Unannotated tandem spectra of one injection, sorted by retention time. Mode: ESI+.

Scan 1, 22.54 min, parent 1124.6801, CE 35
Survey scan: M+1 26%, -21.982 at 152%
863.6693 / 3
994.5399 / 6
995.6250 / 7
1037.7344 / 3
1038.7069 / 4
1065.6428 / 81
1066.6110 / 100
1095.6472 / 3
1096.6343 / 3
1105.7358 / 19
1106.6613 / 25

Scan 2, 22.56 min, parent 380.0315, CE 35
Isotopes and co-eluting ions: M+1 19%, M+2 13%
311.9514 / 100

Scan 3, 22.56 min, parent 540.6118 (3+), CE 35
310.0469 / 48
328.4160 / 27
418.9360 / 43
442.2565 / 21
460.1118 / 53
476.4022 / 20
480.0473 / 15
481.1494 / 56
486.4670 / 25
496.1572 / 17
512.0521 / 16
523.4025 / 15
582.6498 / 42
584.9738 / 35
719.4382 / 28
735.8088 / 33
736.5671 / 100
812.7543 / 17

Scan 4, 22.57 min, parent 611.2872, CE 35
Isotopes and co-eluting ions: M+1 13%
195.0991 / 13
196.1028 / 6
236.1768 / 6
365.3264 / 6
366.2203 / 12
368.2542 / 6
369.3333 / 8
397.2203 / 43
398.2172 / 100
399.2231 / 16
436.2510 / 8
437.2257 / 14
448.2239 / 43
449.2382 / 98
450.1802 / 18
578.2498 / 37
579.2870 / 8
593.2603 / 5

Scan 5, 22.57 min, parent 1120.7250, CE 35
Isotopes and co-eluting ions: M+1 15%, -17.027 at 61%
570.6062 / 21
651.7737 / 22
678.1683 / 19
734.2755 / 27
746.0850 / 21
762.4997 / 22
799.4007 / 25
879.8556 / 32
890.0770 / 47
981.0227 / 30
989.9819 / 83
1007.7739 / 64
1010.5223 / 18
1047.1404 / 16
1062.3027 / 22
1082.3593 / 16
1093.8003 / 100
1102.7699 / 22

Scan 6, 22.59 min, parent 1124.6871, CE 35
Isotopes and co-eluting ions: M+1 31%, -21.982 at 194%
994.5751 / 3
995.7021 / 7
1038.7754 / 5
1065.6263 / 49
1066.6348 / 100
1096.6927 / 4
1105.8380 / 13
1106.6761 / 24

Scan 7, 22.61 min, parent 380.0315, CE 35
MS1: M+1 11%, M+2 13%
311.9367 / 100

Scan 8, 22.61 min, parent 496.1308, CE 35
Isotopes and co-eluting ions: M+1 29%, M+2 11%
221.0323 / 14
238.0484 / 8
367.0298 / 100

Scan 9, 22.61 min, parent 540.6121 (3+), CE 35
259.5500 / 23
284.3555 / 25
327.3318 / 24
419.1065 / 55
427.1793 / 54
440.0798 / 45
458.3130 / 24
466.7218 / 19
474.7474 / 25
481.0914 / 100
483.0775 / 26
488.9340 / 19
495.2480 / 27
504.3627 / 31
505.8585 / 70
506.8648 / 84
523.2896 / 52
741.1861 / 25

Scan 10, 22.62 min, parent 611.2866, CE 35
195.0945 / 13
196.0972 / 6
237.2765 / 5
366.2690 / 11
367.2523 / 6
368.2374 / 6
369.2285 / 10
397.2531 / 47
398.2879 / 89
399.3892 / 30
436.2309 / 6
437.1587 / 14
448.2097 / 42
449.2206 / 100
450.2933 / 35
578.2352 / 30
579.3266 / 15
593.2596 / 5

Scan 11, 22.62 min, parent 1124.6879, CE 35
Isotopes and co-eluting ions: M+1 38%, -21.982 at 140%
994.5262 / 4
995.5967 / 7
1038.6833 / 5
1065.6462 / 48
1066.6217 / 100
1096.6895 / 4
1105.6970 / 11
1106.6803 / 25

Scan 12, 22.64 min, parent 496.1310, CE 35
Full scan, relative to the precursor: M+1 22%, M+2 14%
221.0709 / 13
238.0097 / 9
367.0190 / 100

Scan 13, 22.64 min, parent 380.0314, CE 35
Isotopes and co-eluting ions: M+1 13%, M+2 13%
311.9126 / 100

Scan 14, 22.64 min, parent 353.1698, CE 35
189.2250 / 2
207.1699 / 12
209.2417 / 3
224.1351 / 4
227.1346 / 2
307.0790 / 3
308.1118 / 7
317.1765 / 12
318.0970 / 5
335.1175 / 100
336.1684 / 15

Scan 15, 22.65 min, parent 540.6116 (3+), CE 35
310.0403 / 34
320.8790 / 36
335.1515 / 54
416.2998 / 39
451.1455 / 60
452.5147 / 59
480.1202 / 85
481.2487 / 30
494.8748 / 63
507.1191 / 72
512.5123 / 34
520.0588 / 29
522.1364 / 100
523.1948 / 36
533.2886 / 34
736.3399 / 44
868.7519 / 44
869.5059 / 55

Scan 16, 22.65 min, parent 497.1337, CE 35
221.0229 / 15
222.1460 / 8
237.9989 / 9
239.0646 / 6
367.0692 / 62
368.1242 / 100

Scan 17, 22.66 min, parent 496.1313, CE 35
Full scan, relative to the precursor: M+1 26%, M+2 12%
221.0993 / 12
237.9832 / 9
367.0475 / 100

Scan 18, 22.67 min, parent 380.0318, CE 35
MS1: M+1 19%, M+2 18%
311.9006 / 100

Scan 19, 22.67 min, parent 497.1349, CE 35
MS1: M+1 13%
221.0383 / 13
222.0382 / 7
237.9954 / 8
239.0924 / 5
367.0678 / 70
368.0736 / 100

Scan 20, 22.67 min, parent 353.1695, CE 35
189.1992 / 2
207.1326 / 16
208.9804 / 3
224.2814 / 5
227.1354 / 3
306.9786 / 3
308.1412 / 7
317.1213 / 9
318.1574 / 6
335.1122 / 100
336.0423 / 19

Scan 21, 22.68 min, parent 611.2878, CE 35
195.1236 / 16
196.1349 / 7
236.1773 / 6
365.2296 / 7
366.2463 / 11
368.1953 / 8
369.2190 / 11
397.2655 / 45
398.2789 / 97
399.2672 / 27
436.3199 / 7
437.2440 / 13
448.2670 / 43
449.2726 / 100
450.2397 / 29
578.2844 / 29
579.3972 / 12
593.2698 / 6

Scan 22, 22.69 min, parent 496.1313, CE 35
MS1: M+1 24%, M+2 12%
221.0407 / 12
238.0171 / 9
367.0923 / 100

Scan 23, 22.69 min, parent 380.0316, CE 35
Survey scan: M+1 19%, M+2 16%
311.9044 / 100

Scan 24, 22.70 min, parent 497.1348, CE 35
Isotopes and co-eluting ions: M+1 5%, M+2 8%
221.0460 / 15
222.0480 / 7
237.9569 / 8
239.0451 / 6
367.0881 / 71
368.0496 / 100

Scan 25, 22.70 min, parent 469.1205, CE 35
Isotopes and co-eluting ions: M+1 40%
211.1326 / 6
265.0575 / 4
340.0575 / 100
394.1180 / 2

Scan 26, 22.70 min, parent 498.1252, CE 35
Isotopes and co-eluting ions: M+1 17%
221.0671 / 3
222.1512 / 3
223.1199 / 10
240.0411 / 6
367.1216 / 9
368.1005 / 19
369.0801 / 100

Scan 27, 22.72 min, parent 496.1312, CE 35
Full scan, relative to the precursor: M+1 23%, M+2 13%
221.1235 / 12
237.9821 / 8
367.0421 / 100

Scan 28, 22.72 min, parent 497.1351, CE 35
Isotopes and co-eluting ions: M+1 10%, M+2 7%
221.0448 / 14
222.1137 / 5
237.9606 / 9
239.0551 / 5
367.0713 / 70
368.0213 / 100

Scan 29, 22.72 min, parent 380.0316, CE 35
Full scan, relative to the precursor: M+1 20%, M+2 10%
311.8908 / 100

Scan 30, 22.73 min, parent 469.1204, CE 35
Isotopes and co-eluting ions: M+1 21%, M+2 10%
211.0834 / 6
265.1112 / 4
340.0021 / 100
393.9750 / 3

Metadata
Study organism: Brassica oleracea var. capitata
Instrument: LTQ-FT (Thermo Fisher Scientific)
This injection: tissue: leaf; cultivar: Kanroku; organism: Brassica oleracea var. capitata
Data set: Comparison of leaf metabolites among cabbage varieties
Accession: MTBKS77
